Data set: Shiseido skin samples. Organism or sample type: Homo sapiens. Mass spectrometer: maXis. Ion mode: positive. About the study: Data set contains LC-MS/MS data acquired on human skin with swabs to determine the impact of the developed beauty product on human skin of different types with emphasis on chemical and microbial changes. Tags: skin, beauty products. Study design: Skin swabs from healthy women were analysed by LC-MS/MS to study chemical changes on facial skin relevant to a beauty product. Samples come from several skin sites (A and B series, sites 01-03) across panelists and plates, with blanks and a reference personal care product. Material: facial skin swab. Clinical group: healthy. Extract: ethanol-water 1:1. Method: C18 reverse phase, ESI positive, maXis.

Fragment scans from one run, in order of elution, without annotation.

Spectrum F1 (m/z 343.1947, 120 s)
pic 343.198 / 100; pic 341.264 / 46; pic 327.212 / 31; pic 323.278 / 19; pic 313.205 / 40; pic 306.094 / 32; pic 305.867 / 36; pic 300.914 / 25; pic 284.867 / 37; pic 269.925 / 35; pic 219.120 / 25; pic 214.091 / 29; pic 177.114 / 46; pic 169.002 / 20; pic 163.068 / 31; pic 133.085 / 34; pic 101.062 / 26

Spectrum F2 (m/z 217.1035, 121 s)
pic 217.104 / 100; pic 209.061 / 8; pic 205.122 / 7; pic 198.943 / 8; pic 192.969 / 5; pic 181.982 / 5; pic 178.106 / 2; pic 174.995 / 8; pic 169.075 / 8; pic 157.084 / 10; pic 135.821 / 3

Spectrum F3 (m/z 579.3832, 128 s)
pic 579.386 / 56; pic 548.044 / 2; pic 470.750 / 2; pic 416.876 / 3; pic 395.921 / 2; pic 321.123 / 3; pic 298.220 / 16; pic 297.217 / 90; pic 295.163 / 2; pic 285.177 / 6; pic 284.179 / 9; pic 283.177 / 34; pic 281.192 / 10; pic 280.189 / 100; pic 279.206 / 3; pic 262.184 / 3; pic 251.209 / 4; pic 234.181 / 15

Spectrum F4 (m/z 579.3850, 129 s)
pic 579.385 / 59; pic 501.940 / 5; pic 352.160 / 5; pic 338.094 / 4; pic 323.232 / 4; pic 298.224 / 10; pic 297.215 / 100; pic 284.181 / 4; pic 283.176 / 41; pic 282.201 / 4; pic 282.033 / 5; pic 281.192 / 26; pic 280.188 / 55; pic 265.162 / 4; pic 234.183 / 11; pic 198.080 / 5; pic 158.119 / 5; pic 136.073 / 4

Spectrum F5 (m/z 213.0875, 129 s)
pic 213.086 / 100; pic 209.030 / 4; pic 196.956 / 4; pic 196.117 / 2; pic 191.076 / 7; pic 189.042 / 4; pic 182.070 / 22; pic 179.105 / 7; pic 172.967 / 6; pic 167.065 / 5; pic 165.026 / 6; pic 160.183 / 2; pic 160.057 / 32; pic 153.049 / 4; pic 141.049 / 9; pic 132.044 / 6

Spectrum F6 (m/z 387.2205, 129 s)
pic 387.221 / 100; pic 368.883 / 6; pic 360.269 / 6; pic 352.916 / 5; pic 344.197 / 8; pic 271.920 / 5; pic 236.855 / 5; pic 208.127 / 6; pic 201.110 / 8; pic 187.092 / 6; pic 183.163 / 7; pic 182.105 / 6; pic 163.093 / 14; pic 145.085 / 11; pic 133.088 / 17; pic 101.065 / 10; pic 100.995 / 5; pic 89.056 / 5

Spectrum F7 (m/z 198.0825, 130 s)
pic 198.082 / 100; pic 194.040 / 1; pic 189.041 / 3; pic 182.040 / 1; pic 176.070 / 23; pic 176.015 / 1; pic 175.083 / 1; pic 175.024 / 2; pic 171.102 / 1; pic 167.063 / 2; pic 163.070 / 1; pic 163.024 / 1; pic 155.057 / 1; pic 154.056 / 14; pic 141.047 / 1; pic 132.044 / 1; pic 119.002 / 1; pic 95.023 / 1

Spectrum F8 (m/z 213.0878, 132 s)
pic 213.087 / 100; pic 206.974 / 28; pic 196.126 / 27; pic 195.122 / 46; pic 190.966 / 23; pic 176.936 / 19; pic 175.024 / 21; pic 174.024 / 25; pic 167.068 / 42; pic 163.029 / 22; pic 160.056 / 48; pic 147.944 / 21; pic 145.050 / 33; pic 132.041 / 5; pic 125.072 / 26

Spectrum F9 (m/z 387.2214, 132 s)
pic 387.223 / 100; pic 385.313 / 23; pic 371.040 / 28; pic 370.873 / 34; pic 359.245 / 28; pic 352.842 / 16; pic 349.350 / 17; pic 336.879 / 18; pic 325.278 / 18; pic 294.832 / 26; pic 276.952 / 19; pic 272.921 / 17; pic 241.174 / 22; pic 227.079 / 32; pic 205.039 / 25; pic 145.085 / 58; pic 119.066 / 22; pic 95.086 / 18

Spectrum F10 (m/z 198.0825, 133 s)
pic 198.083 / 100; pic 189.044 / 1; pic 181.040 / 2; pic 178.052 / 1; pic 176.069 / 15; pic 174.970 / 1; pic 167.065 / 3; pic 163.029 / 1; pic 155.060 / 1; pic 154.058 / 6; pic 145.054 / 5; pic 141.050 / 1; pic 137.017 / 1; pic 132.045 / 1; pic 130.045 / 1; pic 119.000 / 1; pic 112.119 / 1; pic 100.991 / 1

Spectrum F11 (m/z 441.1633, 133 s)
pic 397.163 / 4; pic 396.162 / 16; pic 395.275 / 2; pic 395.159 / 100; pic 363.362 / 1; pic 352.132 / 2; pic 351.132 / 10; pic 330.167 / 1; pic 308.105 / 1; pic 307.104 / 9; pic 299.103 / 1; pic 289.100 / 2; pic 263.079 / 12; pic 238.054 / 1; pic 219.056 / 3; pic 207.051 / 5; pic 189.044 / 2; pic 183.077 / 1

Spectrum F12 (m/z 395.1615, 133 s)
pic 395.161 / 100; pic 393.200 / 12; pic 388.833 / 4; pic 355.173 / 4; pic 352.125 / 5; pic 351.132 / 7; pic 330.167 / 4; pic 327.170 / 4; pic 310.922 / 5; pic 307.107 / 15; pic 263.080 / 11; pic 245.875 / 7; pic 214.157 / 4; pic 189.040 / 9; pic 181.069 / 4; pic 145.014 / 5; pic 119.001 / 4; pic 101.060 / 4

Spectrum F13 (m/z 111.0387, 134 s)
pic 91.029 / 100; pic 88.024 / 91; pic 87.002 / 90

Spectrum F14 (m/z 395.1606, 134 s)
pic 395.165 / 100; pic 393.174 / 8; pic 392.977 / 3; pic 354.255 / 2; pic 351.129 / 3; pic 343.218 / 4; pic 335.159 / 4; pic 334.911 / 3; pic 307.109 / 13; pic 289.095 / 5; pic 263.075 / 13; pic 237.072 / 7; pic 233.073 / 5; pic 219.052 / 5; pic 203.103 / 6; pic 189.054 / 6

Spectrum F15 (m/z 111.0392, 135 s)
pic 100.957 / 18; pic 99.017 / 60; pic 97.027 / 100; pic 88.024 / 58; pic 74.934 / 39

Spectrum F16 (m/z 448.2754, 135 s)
pic 448.275 / 8; pic 433.248 / 4; pic 432.253 / 28; pic 431.248 / 100; pic 408.414 / 4; pic 402.171 / 3; pic 401.170 / 12; pic 380.196 / 13; pic 379.193 / 29; pic 263.074 / 3; pic 235.096 / 4; pic 219.122 / 5; pic 207.119 / 6; pic 176.092 / 3; pic 145.086 / 8; pic 132.101 / 4; pic 119.076 / 3; pic 101.060 / 4

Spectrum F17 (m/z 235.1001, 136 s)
pic 235.102 / 100; pic 216.942 / 2; pic 213.090 / 6; pic 211.957 / 2; pic 207.052 / 6; pic 195.140 / 2; pic 193.040 / 2; pic 182.069 / 12; pic 175.022 / 1; pic 161.882 / 1; pic 160.057 / 7; pic 157.022 / 3; pic 154.056 / 4; pic 145.054 / 2; pic 117.996 / 3

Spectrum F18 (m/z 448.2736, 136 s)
pic 446.493 / 11; pic 432.253 / 45; pic 431.251 / 100; pic 407.913 / 11; pic 404.951 / 8; pic 403.136 / 11; pic 400.161 / 9; pic 394.859 / 12; pic 379.192 / 23; pic 369.196 / 9; pic 360.393 / 11; pic 333.985 / 12; pic 263.110 / 21; pic 219.125 / 11; pic 214.018 / 10; pic 172.998 / 10; pic 145.088 / 21; pic 101.060 / 13

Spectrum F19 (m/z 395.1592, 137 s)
pic 393.213 / 69; pic 393.168 / 79; pic 357.841 / 54; pic 351.152 / 88; pic 349.172 / 44; pic 327.204 / 44; pic 314.848 / 61; pic 307.115 / 69; pic 278.870 / 59; pic 262.119 / 44; pic 237.068 / 70; pic 235.103 / 100; pic 232.050 / 76; pic 220.055 / 56; pic 185.080 / 61; pic 170.118 / 73; pic 133.092 / 57; pic 125.033 / 79

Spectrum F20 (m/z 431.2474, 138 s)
pic 431.248 / 100; pic 404.900 / 4; pic 404.197 / 4; pic 395.158 / 8; pic 369.212 / 4; pic 326.379 / 5; pic 281.158 / 5; pic 270.900 / 4; pic 251.153 / 6; pic 225.147 / 6; pic 207.135 / 4; pic 195.121 / 6; pic 177.111 / 8; pic 163.098 / 15; pic 145.088 / 4; pic 133.086 / 13; pic 101.057 / 8; pic 89.064 / 4

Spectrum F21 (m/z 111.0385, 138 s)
pic 100.033 / 100; pic 99.531 / 50; pic 99.014 / 82; pic 98.510 / 42; pic 91.846 / 16; pic 90.523 / 38; pic 89.589 / 9; pic 89.578 / 5

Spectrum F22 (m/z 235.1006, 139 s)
pic 235.101 / 100; pic 219.044 / 10; pic 216.940 / 13; pic 209.067 / 9; pic 207.049 / 6; pic 198.954 / 11; pic 194.037 / 8; pic 183.081 / 14; pic 182.070 / 68; pic 175.025 / 10; pic 167.067 / 40; pic 160.058 / 53; pic 138.039 / 13

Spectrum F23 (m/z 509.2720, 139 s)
pic 507.547 / 2; pic 507.494 / 11; pic 498.658 / 2; pic 498.493 / 4; pic 469.201 / 2; pic 406.297 / 2; pic 365.156 / 3; pic 347.178 / 2; pic 346.673 / 4; pic 346.172 / 16; pic 317.344 / 2; pic 279.111 / 2; pic 277.085 / 2; pic 207.056 / 2; pic 185.074 / 2; pic 184.074 / 5; pic 183.077 / 100; pic 161.059 / 5

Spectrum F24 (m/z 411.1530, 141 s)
pic 391.359 / 8; pic 371.887 / 9; pic 370.893 / 10; pic 367.205 / 11; pic 367.143 / 6; pic 366.145 / 27; pic 365.145 / 100; pic 364.091 / 9; pic 359.289 / 8; pic 327.203 / 7; pic 321.121 / 22; pic 276.967 / 9; pic 251.091 / 8; pic 233.071 / 37; pic 189.046 / 9; pic 187.023 / 7; pic 164.120 / 12; pic 101.061 / 7

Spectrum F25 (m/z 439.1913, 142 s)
pic 439.192 / 100; pic 437.208 / 8; pic 395.207 / 5; pic 395.153 / 4; pic 382.226 / 5; pic 378.143 / 4; pic 377.142 / 7; pic 353.038 / 7; pic 350.870 / 6; pic 340.893 / 5; pic 336.856 / 4; pic 334.324 / 5; pic 333.124 / 5; pic 325.353 / 6; pic 261.060 / 6; pic 254.078 / 6; pic 194.975 / 7; pic 189.040 / 6

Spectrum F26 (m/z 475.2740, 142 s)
pic 475.275 / 100; pic 439.185 / 13; pic 401.247 / 6; pic 395.158 / 5; pic 269.159 / 12; pic 263.154 / 5; pic 251.150 / 9; pic 225.132 / 10; pic 219.123 / 7; pic 207.126 / 9; pic 189.110 / 16; pic 145.087 / 7; pic 133.085 / 22; pic 131.070 / 5; pic 103.076 / 5; pic 101.060 / 16; pic 99.042 / 9; pic 89.059 / 8

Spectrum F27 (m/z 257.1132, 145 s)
pic 257.115 / 100; pic 239.938 / 2; pic 239.151 / 5; pic 235.103 / 3; pic 226.096 / 6; pic 213.075 / 2; pic 207.054 / 3; pic 204.082 / 25; pic 193.035 / 3; pic 189.078 / 6; pic 182.070 / 10; pic 175.028 / 3; pic 171.034 / 2; pic 167.065 / 9; pic 160.056 / 8; pic 158.118 / 3; pic 145.053 / 3; pic 99.043 / 4

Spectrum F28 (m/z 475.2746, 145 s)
pic 475.274 / 100; pic 413.237 / 3; pic 387.227 / 3; pic 340.216 / 3; pic 325.182 / 4; pic 315.941 / 3; pic 303.872 / 4; pic 269.158 / 4; pic 207.123 / 4; pic 189.112 / 10; pic 177.109 / 5; pic 164.101 / 5; pic 163.094 / 4; pic 145.085 / 10; pic 133.087 / 13; pic 119.072 / 4; pic 107.068 / 4; pic 101.059 / 6

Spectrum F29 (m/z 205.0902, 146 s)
pic 205.090 / 100; pic 196.085 / 1; pic 189.043 / 4; pic 187.026 / 1; pic 184.081 / 4; pic 183.077 / 35; pic 181.039 / 1; pic 179.018 / 1; pic 166.966 / 1; pic 163.026 / 1; pic 161.064 / 28; pic 160.051 / 1; pic 152.062 / 1; pic 148.062 / 1; pic 145.016 / 2; pic 139.052 / 4; pic 135.047 / 1; pic 119.005 / 1

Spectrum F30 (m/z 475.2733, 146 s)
pic 475.276 / 100; pic 473.298 / 19; pic 472.303 / 10; pic 431.246 / 9; pic 387.225 / 5; pic 307.175 / 5; pic 294.134 / 5; pic 269.159 / 7; pic 263.150 / 9; pic 251.147 / 5; pic 207.121 / 7; pic 201.107 / 7; pic 189.113 / 9; pic 163.098 / 6; pic 151.098 / 5; pic 145.088 / 16; pic 133.084 / 8; pic 101.059 / 5

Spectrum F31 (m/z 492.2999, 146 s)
pic 476.273 / 27; pic 475.269 / 100; pic 475.231 / 16; pic 459.491 / 22; pic 429.378 / 15; pic 423.810 / 22; pic 411.988 / 13; pic 411.817 / 17; pic 409.361 / 14; pic 395.182 / 70; pic 392.819 / 18; pic 372.234 / 24; pic 351.218 / 14; pic 255.036 / 12; pic 193.062 / 24; pic 145.087 / 15; pic 133.084 / 15; pic 99.045 / 13

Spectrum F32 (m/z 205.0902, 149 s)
pic 205.091 / 100; pic 201.053 / 1; pic 189.042 / 4; pic 184.080 / 1; pic 183.078 / 26; pic 181.036 / 2; pic 174.070 / 1; pic 171.030 / 1; pic 164.031 / 1; pic 163.030 / 2; pic 162.064 / 1; pic 161.064 / 16; pic 152.062 / 2; pic 148.057 / 1; pic 145.017 / 1; pic 139.050 / 3; pic 131.902 / 1; pic 104.031 / 1

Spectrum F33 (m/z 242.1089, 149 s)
pic 242.108 / 100; pic 237.055 / 2; pic 233.069 / 1; pic 220.097 / 12; pic 219.060 / 3; pic 211.092 / 2; pic 211.060 / 2; pic 201.045 / 2; pic 198.086 / 2; pic 189.080 / 4; pic 189.044 / 1; pic 177.071 / 2; pic 176.073 / 9; pic 167.064 / 5; pic 154.994 / 1; pic 132.066 / 2; pic 109.024 / 2; pic 83.084 / 1

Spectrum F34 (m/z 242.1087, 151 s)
pic 242.109 / 100; pic 227.136 / 3; pic 225.979 / 3; pic 221.109 / 4; pic 220.096 / 22; pic 219.058 / 4; pic 198.077 / 4; pic 189.076 / 12; pic 179.024 / 2; pic 176.069 / 6; pic 174.073 / 5; pic 169.057 / 4; pic 167.063 / 17; pic 159.011 / 3; pic 154.056 / 9; pic 153.084 / 4; pic 145.053 / 6; pic 95.092 / 2

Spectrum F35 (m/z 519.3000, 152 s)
pic 519.300 / 100; pic 508.005 / 5; pic 507.494 / 15; pic 498.495 / 12; pic 420.849 / 4; pic 307.172 / 5; pic 263.150 / 4; pic 227.121 / 4; pic 195.118 / 4; pic 189.114 / 9; pic 177.113 / 6; pic 145.087 / 8; pic 133.088 / 21; pic 131.068 / 5; pic 107.070 / 7; pic 101.060 / 16; pic 95.010 / 4; pic 89.060 / 8

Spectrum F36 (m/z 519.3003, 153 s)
pic 519.303 / 100; pic 508.006 / 12; pic 507.491 / 19; pic 498.988 / 10; pic 498.495 / 21; pic 480.981 / 12; pic 453.961 / 7; pic 295.177 / 7; pic 285.100 / 9; pic 251.148 / 8; pic 233.152 / 10; pic 229.923 / 8; pic 195.120 / 9; pic 189.113 / 7; pic 189.081 / 8; pic 145.084 / 15; pic 133.088 / 21; pic 101.055 / 7

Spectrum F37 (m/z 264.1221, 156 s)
pic 264.120 / 100; pic 262.120 / 6; pic 250.087 / 3; pic 248.125 / 6; pic 242.107 / 18; pic 235.064 / 4; pic 233.101 / 5; pic 233.069 / 6; pic 219.078 / 5; pic 205.008 / 5; pic 204.109 / 3; pic 189.075 / 8; pic 189.039 / 3; pic 163.015 / 5; pic 158.923 / 6; pic 156.146 / 3; pic 138.040 / 5; pic 95.086 / 4

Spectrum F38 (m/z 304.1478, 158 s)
pic 304.149 / 100; pic 302.141 / 34; pic 285.289 / 27; pic 277.098 / 3; pic 275.003 / 4; pic 260.143 / 18; pic 256.876 / 8; pic 231.892 / 14; pic 219.147 / 19; pic 215.124 / 40; pic 206.087 / 5; pic 190.997 / 4; pic 179.054 / 19; pic 171.115 / 22; pic 163.097 / 12; pic 137.050 / 16; pic 90.063 / 23; pic 86.097 / 12

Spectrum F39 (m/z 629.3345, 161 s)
pic 629.336 / 100; pic 591.770 / 1; pic 587.428 / 1; pic 582.165 / 1; pic 546.222 / 1; pic 526.836 / 1; pic 523.431 / 1; pic 520.336 / 2; pic 510.343 / 2; pic 502.684 / 1; pic 498.238 / 1; pic 483.244 / 1; pic 420.992 / 1; pic 399.460 / 1; pic 389.113 / 1; pic 359.075 / 2; pic 341.858 / 1; pic 286.998 / 1

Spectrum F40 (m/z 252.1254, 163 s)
pic 242.046 / 12; pic 235.034 / 13; pic 234.956 / 100; pic 230.933 / 17; pic 223.096 / 14; pic 216.950 / 19; pic 215.038 / 10; pic 213.056 / 9; pic 210.047 / 12; pic 193.977 / 11; pic 193.066 / 14; pic 191.009 / 13; pic 189.081 / 11; pic 186.931 / 11; pic 120.046 / 16; pic 117.092 / 12; pic 85.099 / 9; pic 84.955 / 12

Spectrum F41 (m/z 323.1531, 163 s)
pic 323.153 / 100; pic 321.178 / 9; pic 319.155 / 13; pic 316.838 / 10; pic 315.170 / 18; pic 305.955 / 16; pic 301.134 / 24; pic 279.130 / 24; pic 271.126 / 14; pic 250.115 / 23; pic 245.034 / 9; pic 233.108 / 17; pic 219.054 / 13; pic 211.090 / 74; pic 195.122 / 8; pic 189.075 / 30; pic 187.975 / 25; pic 145.050 / 15

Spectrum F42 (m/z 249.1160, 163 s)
pic 249.117 / 100; pic 240.932 / 9; pic 236.788 / 2; pic 233.063 / 4; pic 232.114 / 2; pic 231.061 / 8; pic 229.999 / 8; pic 228.101 / 10; pic 227.107 / 32; pic 214.923 / 8; pic 208.956 / 7; pic 204.072 / 14; pic 203.070 / 7; pic 190.088 / 5; pic 167.004 / 5; pic 159.081 / 9; pic 155.098 / 9

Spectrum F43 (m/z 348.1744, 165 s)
pic 348.178 / 100; pic 346.666 / 33; pic 346.180 / 17; pic 329.197 / 20; pic 327.124 / 22; pic 306.065 / 23; pic 290.119 / 18; pic 287.190 / 24; pic 269.120 / 17; pic 243.146 / 24; pic 203.102 / 20; pic 202.106 / 20; pic 193.954 / 23; pic 190.125 / 20; pic 177.108 / 17; pic 160.131 / 23; pic 143.093 / 22; pic 89.059 / 24

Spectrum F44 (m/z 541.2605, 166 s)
pic 541.262 / 100; pic 539.267 / 2; pic 509.484 / 1; pic 508.522 / 1; pic 507.500 / 1; pic 503.870 / 1; pic 497.270 / 1; pic 460.473 / 1; pic 415.084 / 1; pic 367.135 / 1; pic 338.978 / 1; pic 290.121 / 1; pic 276.873 / 1

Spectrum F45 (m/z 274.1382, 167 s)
pic 274.138 / 100; pic 272.133 / 54; pic 264.138 / 23; pic 263.107 / 45; pic 251.115 / 19; pic 234.950 / 13; pic 221.140 / 16; pic 220.097 / 11; pic 219.078 / 39; pic 199.092 / 12; pic 198.096 / 12; pic 193.066 / 20; pic 193.037 / 19; pic 177.114 / 12; pic 175.055 / 15; pic 133.087 / 14; pic 121.010 / 14; pic 110.047 / 14

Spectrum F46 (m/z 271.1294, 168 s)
pic 271.129 / 100; pic 259.080 / 1; pic 252.962 / 1; pic 251.080 / 5; pic 249.116 / 15; pic 234.952 / 2; pic 233.066 / 6; pic 227.104 / 5; pic 225.063 / 1; pic 218.095 / 1; pic 207.051 / 3; pic 196.088 / 1; pic 189.040 / 2; pic 183.076 / 3; pic 174.071 / 3; pic 171.032 / 1; pic 161.063 / 2; pic 152.066 / 1

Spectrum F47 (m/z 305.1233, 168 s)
pic 285.142 / 13; pic 282.128 / 100; pic 277.098 / 27; pic 267.135 / 57; pic 266.108 / 22; pic 266.085 / 14; pic 251.079 / 25; pic 235.024 / 17; pic 233.084 / 14; pic 229.069 / 15; pic 226.957 / 16; pic 225.065 / 18; pic 221.096 / 12; pic 211.023 / 16; pic 209.074 / 14; pic 207.052 / 20; pic 189.042 / 47; pic 116.986 / 16

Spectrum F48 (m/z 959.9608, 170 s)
pic 959.964 / 100; pic 958.016 / 15; pic 866.154 / 12; pic 851.987 / 13; pic 848.008 / 11; pic 846.089 / 12; pic 844.865 / 12; pic 786.018 / 17; pic 773.549 / 11; pic 693.938 / 19; pic 610.652 / 15; pic 600.100 / 11; pic 581.932 / 11; pic 450.477 / 13; pic 447.460 / 13; pic 342.926 / 15; pic 331.095 / 13; pic 279.165 / 13

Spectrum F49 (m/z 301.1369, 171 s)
pic 301.136 / 100; pic 299.150 / 6; pic 293.116 / 6; pic 285.278 / 6; pic 283.169 / 3; pic 279.049 / 5; pic 275.074 / 5; pic 270.066 / 11; pic 258.071 / 7; pic 255.153 / 8; pic 241.835 / 3; pic 240.075 / 9; pic 239.080 / 13; pic 238.076 / 7; pic 223.048 / 5; pic 212.048 / 5; pic 198.034 / 13; pic 86.095 / 18

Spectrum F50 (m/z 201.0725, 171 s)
pic 201.074 / 100; pic 184.966 / 10; pic 180.040 / 6; pic 168.051 / 7; pic 149.053 / 1; pic 112.113 / 8

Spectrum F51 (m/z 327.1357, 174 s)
pic 327.137 / 14; pic 325.292 / 14; pic 325.274 / 12; pic 325.159 / 22; pic 308.907 / 16; pic 304.137 / 100; pic 301.052 / 13; pic 295.104 / 13; pic 291.112 / 13; pic 290.889 / 18; pic 289.930 / 24; pic 276.234 / 13; pic 259.073 / 14; pic 249.197 / 19; pic 233.074 / 28; pic 207.051 / 15; pic 197.076 / 15; pic 117.093 / 13

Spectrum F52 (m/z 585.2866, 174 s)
pic 585.290 / 100; pic 583.368 / 12; pic 583.291 / 68; pic 567.013 / 10; pic 560.868 / 16; pic 550.136 / 13; pic 525.288 / 32; pic 520.884 / 17; pic 505.283 / 15; pic 488.844 / 14; pic 484.039 / 20; pic 475.077 / 11; pic 430.348 / 19; pic 414.919 / 14; pic 392.834 / 10; pic 337.321 / 12; pic 303.922 / 22; pic 89.061 / 11

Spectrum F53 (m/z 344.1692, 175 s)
pic 344.171 / 20; pic 342.205 / 4; pic 335.260 / 4; pic 328.205 / 4; pic 326.164 / 11; pic 317.156 / 3; pic 311.056 / 4; pic 272.149 / 4; pic 255.140 / 12; pic 254.138 / 100; pic 251.081 / 4; pic 226.150 / 7; pic 187.058 / 7; pic 158.116 / 6; pic 132.039 / 4; pic 115.057 / 5; pic 114.057 / 4; pic 89.063 / 7

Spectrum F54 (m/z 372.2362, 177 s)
pic 372.239 / 100; pic 370.152 / 3; pic 356.881 / 8; pic 354.083 / 9; pic 349.691 / 4; pic 342.955 / 3; pic 338.880 / 5; pic 337.070 / 8; pic 331.230 / 6; pic 324.673 / 9; pic 322.197 / 7; pic 312.215 / 22; pic 294.205 / 7; pic 290.899 / 7; pic 245.937 / 4; pic 172.129 / 9; pic 157.080 / 8; pic 157.042 / 6

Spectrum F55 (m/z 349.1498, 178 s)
pic 349.149 / 16; pic 347.256 / 9; pic 347.197 / 15; pic 347.168 / 13; pic 331.176 / 12; pic 326.650 / 12; pic 326.145 / 100; pic 317.905 / 8; pic 299.180 / 7; pic 299.053 / 7; pic 277.086 / 6; pic 255.077 / 6; pic 251.078 / 7; pic 233.069 / 14; pic 207.051 / 11; pic 201.009 / 9; pic 149.067 / 7; pic 137.067 / 10

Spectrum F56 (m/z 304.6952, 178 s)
pic 303.155 / 44; pic 303.133 / 61; pic 303.120 / 47; pic 292.103 / 57; pic 285.288 / 44; pic 282.090 / 100; pic 268.056 / 38; pic 260.915 / 37; pic 252.936 / 43; pic 238.910 / 73; pic 211.059 / 42; pic 207.156 / 45; pic 188.108 / 50; pic 177.117 / 43; pic 158.994 / 39; pic 133.087 / 52; pic 98.976 / 44; pic 89.059 / 41

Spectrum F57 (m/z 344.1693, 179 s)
pic 327.199 / 20; pic 326.898 / 16; pic 311.879 / 16; pic 308.140 / 20; pic 255.142 / 18; pic 254.170 / 15; pic 254.138 / 100; pic 245.056 / 16; pic 244.070 / 19; pic 240.995 / 23; pic 221.139 / 14; pic 217.103 / 16; pic 209.054 / 15; pic 201.073 / 21; pic 163.071 / 19; pic 158.114 / 14; pic 137.056 / 23; pic 95.083 / 18

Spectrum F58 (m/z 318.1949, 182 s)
pic 308.919 / 6; pic 287.135 / 5; pic 283.175 / 13; pic 265.161 / 12; pic 249.099 / 6; pic 239.149 / 6; pic 221.162 / 6; pic 221.137 / 17; pic 199.122 / 6; pic 195.120 / 7; pic 177.113 / 61; pic 175.096 / 10; pic 146.089 / 5; pic 134.088 / 8; pic 133.086 / 78; pic 131.070 / 8; pic 89.059 / 100; pic 80.056 / 6

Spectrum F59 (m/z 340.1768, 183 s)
pic 340.179 / 100; pic 338.106 / 21; pic 334.159 / 13; pic 308.171 / 17; pic 295.193 / 13; pic 283.079 / 10; pic 277.853 / 20; pic 261.075 / 12; pic 251.079 / 13; pic 245.872 / 12; pic 242.920 / 13; pic 224.989 / 11; pic 218.984 / 11; pic 215.123 / 12; pic 207.051 / 14; pic 139.110 / 14; pic 95.085 / 13; pic 89.062 / 16

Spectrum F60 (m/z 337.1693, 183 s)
pic 337.171 / 100; pic 335.303 / 18; pic 330.871 / 15; pic 310.932 / 22; pic 290.983 / 17; pic 274.896 / 19; pic 274.041 / 13; pic 270.915 / 10; pic 259.081 / 13; pic 255.106 / 18; pic 254.996 / 23; pic 237.111 / 16; pic 233.067 / 10; pic 225.070 / 17; pic 218.099 / 22; pic 207.047 / 18; pic 103.040 / 17; pic 101.062 / 22

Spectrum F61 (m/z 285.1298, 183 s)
pic 285.134 / 100; pic 283.150 / 11; pic 276.898 / 12; pic 266.989 / 20; pic 266.142 / 15; pic 241.031 / 14; pic 229.873 / 11; pic 215.197 / 13; pic 210.149 / 14; pic 209.136 / 16; pic 195.068 / 15; pic 127.038 / 13

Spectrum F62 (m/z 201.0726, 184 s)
pic 201.072 / 100; pic 184.966 / 4; pic 182.987 / 5; pic 182.954 / 5; pic 176.976 / 4; pic 160.973 / 5

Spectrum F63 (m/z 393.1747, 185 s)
pic 393.178 / 8; pic 371.675 / 5; pic 371.177 / 11; pic 370.675 / 47; pic 370.174 / 100; pic 362.190 / 5; pic 360.684 / 4; pic 359.683 / 21; pic 359.186 / 20; pic 348.159 / 5; pic 322.122 / 4; pic 321.117 / 6; pic 278.097 / 5; pic 277.090 / 10; pic 251.081 / 23; pic 233.066 / 15; pic 207.054 / 15; pic 189.043 / 9

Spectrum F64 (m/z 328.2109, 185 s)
pic 328.212 / 100; pic 325.041 / 3; pic 319.087 / 3; pic 311.070 / 3; pic 310.090 / 4; pic 309.050 / 4; pic 309.026 / 3; pic 291.899 / 4; pic 253.134 / 3; pic 253.026 / 3; pic 215.107 / 8; pic 214.107 / 65; pic 196.094 / 7; pic 194.073 / 3; pic 168.098 / 7; pic 123.080 / 3; pic 95.087 / 5; pic 88.040 / 3

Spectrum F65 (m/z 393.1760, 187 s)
pic 391.255 / 19; pic 391.228 / 15; pic 371.177 / 12; pic 370.677 / 30; pic 370.172 / 100; pic 359.673 / 21; pic 359.184 / 19; pic 337.188 / 9; pic 330.860 / 8; pic 326.650 / 9; pic 277.096 / 14; pic 267.150 / 9; pic 251.075 / 31; pic 233.068 / 48; pic 225.064 / 11; pic 223.035 / 8; pic 207.052 / 9; pic 196.081 / 9

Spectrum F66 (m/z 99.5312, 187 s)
pic 99.530 / 100; pic 90.525 / 22

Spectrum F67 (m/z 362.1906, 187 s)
pic 362.189 / 78; pic 352.197 / 10; pic 327.198 / 25; pic 309.206 / 12; pic 283.173 / 30; pic 271.939 / 12; pic 263.077 / 10; pic 239.150 / 27; pic 221.132 / 14; pic 221.102 / 10; pic 219.129 / 13; pic 177.110 / 72; pic 164.103 / 10; pic 155.101 / 18; pic 133.086 / 56; pic 102.067 / 11; pic 95.087 / 10; pic 89.062 / 100

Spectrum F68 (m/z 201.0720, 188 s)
pic 201.071 / 100; pic 183.136 / 17; pic 182.983 / 34; pic 165.990 / 5; pic 159.084 / 21; pic 158.960 / 31; pic 145.023 / 27; pic 134.940 / 11; pic 114.025 / 27

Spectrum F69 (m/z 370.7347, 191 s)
pic 362.217 / 17; pic 353.116 / 12; pic 339.033 / 10; pic 327.205 / 12; pic 283.179 / 11; pic 263.154 / 10; pic 243.152 / 12; pic 239.147 / 13; pic 232.127 / 24; pic 221.139 / 35; pic 210.123 / 10; pic 199.124 / 34; pic 177.112 / 100; pic 166.084 / 12; pic 144.073 / 10; pic 133.086 / 84; pic 107.071 / 10; pic 89.067 / 15

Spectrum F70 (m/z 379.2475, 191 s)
pic 373.211 / 100; pic 372.807 / 22; pic 363.914 / 29; pic 362.225 / 49; pic 359.059 / 22; pic 340.206 / 21; pic 321.131 / 23; pic 306.155 / 23; pic 284.135 / 23; pic 262.119 / 25; pic 249.105 / 24; pic 218.107 / 26; pic 208.136 / 31; pic 177.112 / 88; pic 146.093 / 27; pic 144.075 / 26; pic 133.087 / 89; pic 89.058 / 74

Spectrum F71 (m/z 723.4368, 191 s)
pic 723.428 / 100; pic 666.702 / 18; pic 609.855 / 15; pic 591.211 / 17; pic 566.805 / 18; pic 560.097 / 23; pic 557.155 / 16; pic 553.294 / 21; pic 529.324 / 15; pic 498.887 / 20; pic 441.261 / 17; pic 327.194 / 15; pic 265.173 / 15; pic 263.150 / 15; pic 221.138 / 15; pic 208.128 / 18; pic 93.072 / 22; pic 89.058 / 15

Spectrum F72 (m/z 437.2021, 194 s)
pic 435.282 / 7; pic 416.199 / 8; pic 415.204 / 17; pic 414.702 / 27; pic 414.199 / 100; pic 406.220 / 8; pic 405.714 / 7; pic 404.218 / 9; pic 403.707 / 17; pic 403.211 / 36; pic 392.187 / 6; pic 303.110 / 7; pic 278.096 / 7; pic 277.095 / 10; pic 251.081 / 24; pic 233.072 / 12; pic 225.059 / 6; pic 189.038 / 6

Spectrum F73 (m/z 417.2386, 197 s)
pic 375.187 / 13; pic 315.796 / 17; pic 309.188 / 13; pic 292.097 / 13; pic 283.175 / 20; pic 272.882 / 15; pic 256.056 / 13; pic 221.138 / 12; pic 188.104 / 13; pic 177.112 / 32; pic 144.077 / 17; pic 134.098 / 12; pic 133.137 / 17; pic 133.085 / 100; pic 123.080 / 15; pic 118.080 / 17; pic 105.045 / 13; pic 89.062 / 63

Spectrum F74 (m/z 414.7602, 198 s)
pic 412.201 / 23; pic 406.244 / 15; pic 397.836 / 15; pic 388.989 / 14; pic 374.039 / 19; pic 367.888 / 20; pic 353.206 / 14; pic 287.142 / 15; pic 277.092 / 20; pic 263.881 / 24; pic 263.158 / 22; pic 243.162 / 21; pic 189.983 / 16; pic 177.109 / 33; pic 166.089 / 30; pic 133.092 / 54; pic 90.061 / 15; pic 89.061 / 100
